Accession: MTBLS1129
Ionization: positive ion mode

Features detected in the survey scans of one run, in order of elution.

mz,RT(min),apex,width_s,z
348.147,1.78,4.1e3,3,2
162.007,1.78,4.0e3,51,-
276.079,1.78,3.6e3,4,-
145.002,1.79,3.2e3,19,-
126.989,1.79,3.6e3,8,-
350.658,1.80,4.7e3,3,2
272.933,1.80,4.5e3,3,-
255.942,1.80,7.1e3,2,-
328.148,1.81,3.3e3,5,-
236.999,1.81,3.2e3,3,-
285.667,1.81,1.0e4,3,2
436.253,1.82,1.3e4,3,1
257.979,1.82,5.4e3,6,-
414.270,1.82,5.2e3,3,1
304.639,1.82,4.0e3,3,2
570.323,1.82,3.3e3,3,1
417.203,1.82,1.0e4,2,2
412.255,1.82,9.3e3,3,-
297.107,1.82,4.9e3,3,-
246.206,1.83,4.0e3,3,-
192.065,1.83,1.3e4,3,1
146.059,1.83,7.8e3,3,-
185.022,1.83,6.6e3,31,-
136.075,1.83,4.1e3,2,-
174.053,1.83,3.6e3,3,-
255.944,1.84,7.7e3,58,-
209.090,1.84,6.3e3,4,-
594.300,1.84,4.2e3,2,1
319.633,1.84,3.2e3,3,2
321.108,1.85,6.6e3,3,2
603.260,1.85,6.0e3,2,1
239.966,1.85,3.2e3,3,-
167.012,1.85,9.0e3,25,-
370.137,1.85,7.0e3,3,2
310.172,1.86,4.9e3,2,-
239.969,1.86,3.6e3,7,-
309.665,1.86,4.5e3,2,-
126.989,1.86,3.7e3,4,-
231.907,1.86,3.1e3,2,-
630.084,1.87,1.8e4,2,1
668.028,1.87,6.9e3,2,-
280.674,1.87,4.0e3,2,-
346.034,1.87,2.3e4,2,2
355.039,1.87,1.9e4,2,-
542.066,1.87,1.7e4,2,1
327.059,1.87,1.7e4,2,2
653.111,1.87,1.3e4,2,-
136.062,1.87,1.2e4,2,-
334.519,1.87,8.9e3,2,-
338.047,1.87,6.3e3,2,2
278.071,1.87,5.9e3,2,-
388.010,1.87,5.9e3,2,-
397.013,1.87,4.8e3,2,-
263.354,1.87,4.6e3,2,-
330.058,1.87,3.5e3,3,-
413.203,1.87,3.3e3,3,-
347.046,1.87,3.2e3,3,-
691.061,1.87,3.0e3,2,-
112.050,1.88,1.9e4,3,-
556.005,1.88,5.6e3,2,-
324.059,1.88,3.2e3,2,-
354.030,1.88,1.6e4,2,2
669.105,1.88,1.5e4,2,1
153.041,1.88,8.4e3,2,-
335.057,1.88,5.5e3,2,2
518.057,1.88,4.5e3,3,-
294.537,1.88,4.0e3,4,-
363.036,1.88,3.9e3,2,-
307.065,1.88,3.8e3,1,-
247.167,1.88,3.2e3,2,-
454.181,1.88,3.1e3,3,-
124.086,1.88,3.0e3,8,-
479.580,1.89,1.5e4,2,2
498.554,1.89,1.0e4,2,2
391.672,1.89,3.5e3,3,2
517.528,1.89,3.3e3,2,-
462.003,1.89,3.1e3,2,-
716.391,1.89,1.4e4,2,-
738.370,1.89,1.1e4,2,1
358.700,1.89,6.3e3,2,-
310.177,1.89,6.2e3,6,-
493.292,1.89,3.8e3,2,-
487.576,1.89,3.6e3,2,2
263.071,1.90,9.1e3,3,1
254.161,1.90,4.9e3,3,-
486.286,1.90,4.7e3,3,2
487.038,1.90,3.9e3,3,-
119.073,1.90,1.8e4,2,-
267.029,1.90,1.3e4,3,-
131.049,1.90,1.3e4,2,1
93.069,1.90,1.1e4,3,1
302.000,1.90,9.4e3,3,-
654.096,1.90,9.1e3,2,1
572.135,1.90,8.8e3,2,-
188.068,1.90,8.6e3,2,1
120.870,1.90,7.6e3,2,-
453.063,1.90,5.7e3,2,-
117.057,1.90,5.4e3,3,-
210.050,1.90,4.5e3,3,-
534.191,1.90,4.1e3,2,-
272.021,1.90,3.8e3,3,-
388.084,1.90,3.4e3,1,-
102.047,1.91,2.2e4,2,-
91.054,1.91,1.9e4,3,1
77.038,1.91,9.9e3,3,-
204.033,1.91,9.0e3,3,1
333.993,1.91,8.3e3,3,-
234.059,1.91,7.8e3,2,-
391.095,1.91,4.9e3,2,-
621.334,1.91,4.5e3,2,1
352.000,1.91,3.3e3,3,-
279.092,1.91,6.8e3,27,-
550.117,1.92,4.7e3,4,-
281.113,1.92,3.8e3,2,-
589.139,1.92,5.7e3,2,1
491.585,1.92,4.2e3,2,2
627.357,1.92,3.7e3,1,-
306.052,1.93,7.5e3,2,-
573.143,1.93,5.9e3,2,-
314.184,1.93,5.4e3,2,-
336.070,1.93,1.9e4,2,1
479.289,1.93,9.8e3,2,2
357.250,1.93,9.5e3,3,1
617.202,1.93,8.8e3,2,-
440.092,1.93,4.9e3,3,-
462.100,1.93,4.6e3,2,-
207.640,1.93,3.3e3,2,-
244.165,1.94,1.6e4,3,-
490.283,1.94,9.1e3,2,2
459.064,1.94,4.1e3,2,-
483.273,1.94,1.6e4,2,2
472.281,1.94,1.4e4,2,2
179.128,1.94,5.1e3,3,-
441.217,1.94,4.4e3,2,-
494.263,1.94,4.3e3,2,-
329.204,1.94,3.6e3,2,2
309.188,1.94,3.6e3,2,-
587.619,1.94,3.4e3,2,3
491.265,1.94,3.1e3,2,-
285.169,1.95,6.9e3,2,-
440.966,1.95,4.9e3,2,-
304.160,1.95,3.9e3,2,-
401.213,1.95,3.8e3,3,-
392.709,1.95,3.6e3,2,2
331.194,1.95,3.4e3,3,-
480.256,1.96,5.2e3,2,-
308.685,1.96,4.1e3,3,-
386.688,1.96,3.6e3,2,-
381.724,1.96,3.3e3,2,-
272.169,1.96,3.2e3,3,-
262.083,1.96,8.7e3,2,-
236.070,1.96,7.1e3,3,-
364.709,1.96,5.6e3,3,-
398.178,1.96,5.0e3,2,2
412.699,1.96,3.4e3,2,2
342.165,1.97,1.4e4,2,-
295.163,1.97,8.8e3,2,-
335.512,1.97,4.6e3,2,-
352.191,1.97,3.4e3,2,2
126.994,1.97,3.3e3,2,-
574.131,1.97,1.1e4,2,-
306.543,1.97,5.6e3,2,-
346.964,1.97,4.0e3,2,2
264.095,1.97,3.6e3,2,-
236.999,1.97,3.6e3,9,-
258.163,1.97,3.1e3,2,-
347.214,1.97,3.1e3,2,-
502.766,1.98,3.1e3,2,2
328.695,1.98,1.1e4,2,2
305.087,1.98,9.2e3,2,1
285.134,1.98,7.0e3,2,-
427.196,1.98,5.4e3,2,-
465.703,1.98,4.6e3,2,-
419.213,1.98,4.5e3,1,2
487.239,1.99,2.1e4,2,2
408.224,1.99,2.1e4,2,2
498.228,1.99,1.2e4,2,2
265.080,1.99,9.3e3,2,-
350.704,1.99,9.2e3,2,2
337.812,1.99,7.2e3,2,3
506.214,1.99,6.4e3,2,2
523.225,1.99,5.1e3,2,-
443.722,1.99,4.8e3,2,-
266.160,1.99,4.8e3,3,-
517.204,1.99,3.7e3,2,-
520.210,1.99,6.6e3,2,2
231.910,1.99,3.3e3,3,-
236.073,2.00,6.7e3,8,-
218.977,2.00,3.5e3,2,-
601.768,2.01,5.9e3,2,-
398.205,2.01,4.7e3,3,-
612.755,2.01,4.6e3,2,2
600.347,2.01,4.3e3,2,-
364.877,2.01,1.0e4,2,3
272.169,2.01,6.7e3,3,-
198.941,2.02,1.5e4,1,-
299.048,2.02,9.7e3,3,-
280.099,2.02,9.3e3,2,-
88.023,2.02,8.6e3,1,-
231.907,2.02,6.8e3,11,-
77.038,2.02,5.5e3,2,-
101.950,2.02,4.6e3,22,-
381.701,2.02,1.8e4,2,2
403.716,2.03,5.0e3,2,2
126.990,2.03,3.6e3,4,-
427.223,2.04,2.2e4,2,2
315.677,2.04,1.4e4,2,1
329.673,2.04,6.3e3,2,-
394.217,2.04,6.2e3,2,-
315.185,2.04,3.7e3,2,-
337.199,2.04,4.2e3,2,2
452.714,2.05,3.3e3,2,-
472.241,2.05,1.3e4,2,1
273.061,2.05,5.2e3,2,-
247.128,2.05,4.9e3,2,-
255.598,2.05,3.1e3,3,-
438.739,2.06,4.9e3,2,-
137.045,2.06,4.6e3,2,-
411.198,2.06,4.4e3,2,-
218.974,2.06,4.3e3,8,-
126.993,2.06,4.1e3,2,-
358.696,2.07,7.5e3,2,2
295.130,2.08,5.7e3,2,-
318.166,2.08,1.2e4,3,2
635.326,2.08,3.6e3,2,-
340.147,2.08,3.5e3,2,-
427.141,2.09,8.6e3,2,-
239.966,2.09,4.3e3,3,-
202.013,2.09,4.1e3,99,-
403.719,2.09,1.0e4,2,-
70.012,2.09,4.6e3,82,-
404.213,2.09,4.2e3,3,-
440.212,2.09,3.2e3,2,2
550.258,2.10,3.9e3,3,-
438.718,2.10,3.6e3,2,-
387.668,2.10,3.5e3,2,-
433.225,2.10,3.4e3,3,2
221.653,2.10,5.1e3,3,-
236.999,2.10,3.6e3,9,-
258.064,2.11,8.5e3,1,-
233.077,2.11,8.0e3,2,-
439.184,2.11,7.8e3,2,-
242.097,2.11,7.1e3,2,-
221.656,2.11,4.6e3,2,-
279.670,2.11,3.9e3,3,-
150.050,2.11,3.7e3,2,-
195.121,2.11,9.1e3,2,-
348.172,2.11,4.8e3,3,-
279.667,2.12,4.3e3,3,-
449.207,2.12,6.5e3,2,-
367.704,2.13,1.2e4,2,-
489.936,2.13,8.0e3,2,3
352.149,2.13,5.6e3,2,-
659.329,2.13,4.7e3,2,1
377.689,2.13,3.3e3,2,2
367.955,2.13,8.9e3,2,-
368.211,2.13,3.4e3,3,-
300.688,2.14,7.7e3,3,2
327.162,2.14,3.6e3,2,-
430.262,2.14,3.4e3,3,-
424.193,2.15,1.2e4,3,2
252.071,2.15,9.3e3,2,-
425.680,2.15,6.9e3,2,-
578.305,2.15,4.5e3,3,1
143.116,2.15,3.1e3,3,-
247.128,2.15,2.1e4,2,-
406.200,2.15,1.8e4,2,2
450.261,2.15,1.1e4,2,2
258.182,2.15,8.2e3,2,-
345.249,2.15,7.8e3,2,1
409.169,2.15,5.8e3,2,-
283.785,2.15,5.6e3,2,-
461.251,2.15,5.6e3,2,2
425.176,2.15,5.5e3,1,-
402.212,2.15,4.0e3,3,-
803.410,2.15,3.6e3,2,1
129.979,2.15,3.4e3,24,-
201.123,2.16,4.8e3,3,-
239.969,2.16,4.5e3,3,-
347.853,2.16,4.5e3,2,3
260.195,2.16,3.8e3,2,-
521.266,2.16,3.4e3,1,2
263.154,2.17,6.8e3,3,2
416.289,2.17,4.6e3,2,-
635.803,2.17,3.8e3,2,2
142.976,2.17,1.9e4,25,-
506.461,2.17,1.1e4,2,-
267.169,2.17,6.3e3,2,-
263.158,2.17,6.2e3,3,2
506.861,2.17,4.8e3,3,-
431.533,2.17,4.0e3,2,3
422.053,2.17,3.5e3,1,3
390.205,2.18,1.5e4,2,3
506.660,2.18,8.4e3,3,-
632.822,2.18,6.5e3,2,2
632.568,2.18,4.8e3,3,2
314.195,2.18,4.0e3,3,2
584.804,2.18,3.1e3,3,2
272.169,2.18,4.5e3,3,1
231.910,2.18,3.8e3,7,-
604.274,2.18,3.5e3,2,-
419.879,2.18,3.1e3,3,3
302.411,2.19,9.9e3,2,-
421.533,2.19,9.1e3,2,3
243.133,2.19,5.6e3,2,-
316.405,2.19,4.0e3,2,2
307.167,2.19,3.7e3,2,-
489.269,2.19,3.6e3,2,-
612.819,2.19,1.1e4,2,2
490.785,2.19,6.4e3,2,2
302.665,2.19,6.2e3,2,-
306.917,2.19,6.0e3,3,2
345.195,2.19,4.8e3,2,2
370.230,2.19,4.1e3,3,2
218.974,2.19,3.8e3,37,-
284.168,2.19,3.7e3,2,-
207.110,2.20,1.2e4,2,1
309.178,2.20,5.2e3,2,3
384.556,2.20,4.2e3,2,3
543.620,2.20,3.9e3,2,3
264.168,2.20,3.5e3,2,-
378.216,2.20,3.4e3,2,2
463.258,2.20,3.4e3,1,-
201.043,2.20,1.2e4,2,-
389.240,2.20,5.5e3,2,-
98.536,2.20,5.0e3,2,-
236.070,2.20,4.7e3,2,-
504.756,2.20,4.2e3,2,2
89.531,2.20,4.1e3,1,-
505.007,2.20,3.9e3,2,-
482.702,2.21,5.2e3,2,2
239.969,2.21,4.9e3,3,-
544.907,2.21,7.4e3,2,3
433.898,2.21,3.6e3,2,3
334.158,2.22,1.1e4,2,1
403.557,2.22,1.0e4,2,-
432.702,2.22,6.9e3,2,-
409.434,2.22,6.3e3,2,-
173.080,2.22,4.3e3,3,-
195.063,2.22,3.8e3,2,-
402.190,2.22,3.8e3,3,-
302.926,2.22,3.5e3,14,-
297.169,2.22,2.3e4,2,2
366.210,2.22,1.3e4,2,2
228.100,2.22,7.8e3,2,-
254.135,2.22,6.7e3,2,-
373.200,2.22,5.1e3,2,2
126.988,2.22,3.8e3,4,-
446.260,2.22,3.7e3,2,-
404.224,2.22,3.4e3,3,-
517.261,2.23,1.5e4,3,1
384.184,2.23,1.1e4,2,2
561.281,2.23,7.8e3,2,-
561.034,2.23,6.2e3,2,-
356.206,2.23,3.7e3,3,2
548.253,2.23,3.7e3,2,3
729.410,2.23,6.9e3,2,1
630.346,2.23,5.3e3,3,-
472.758,2.23,4.1e3,2,-
554.298,2.23,3.9e3,2,3
394.716,2.24,1.0e4,2,-
391.190,2.24,1.0e4,2,2
485.358,2.24,5.1e3,2,-
404.933,2.24,4.3e3,2,-
600.545,2.24,3.1e3,2,2
405.191,2.24,3.1e3,2,-
621.760,2.24,1.0e4,2,2
426.708,2.24,3.8e3,2,2
600.796,2.24,3.5e3,2,2
610.768,2.25,5.6e3,2,2
424.695,2.25,5.3e3,3,2
588.787,2.25,5.0e3,2,2
320.192,2.25,3.4e3,2,-
599.766,2.26,3.8e3,2,-
169.046,2.26,3.8e3,67,-
206.048,2.26,3.4e3,2,-
139.018,2.26,8.1e3,118,-
185.022,2.26,6.6e3,65,-
380.207,2.26,4.8e3,3,2
236.073,2.26,4.7e3,8,-
270.195,2.26,4.5e3,2,-
257.979,2.26,4.4e3,8,-
378.732,2.26,3.3e3,2,-
229.155,2.27,1.2e4,2,-
214.637,2.27,3.2e3,2,-
476.757,2.27,1.6e4,2,1
318.176,2.27,1.4e4,2,-
449.729,2.27,3.7e3,2,2
330.825,2.27,3.2e3,2,-
462.224,2.28,1.0e4,2,-
433.169,2.28,6.4e3,2,-
218.151,2.28,5.8e3,83,-
239.969,2.28,4.9e3,2,-
553.954,2.28,4.0e3,2,3
126.994,2.28,3.6e3,3,-
460.721,2.28,3.2e3,2,-
648.297,2.28,5.6e3,2,1
560.772,2.29,6.3e3,2,2
419.885,2.29,6.1e3,3,3
500.922,2.29,5.8e3,2,-
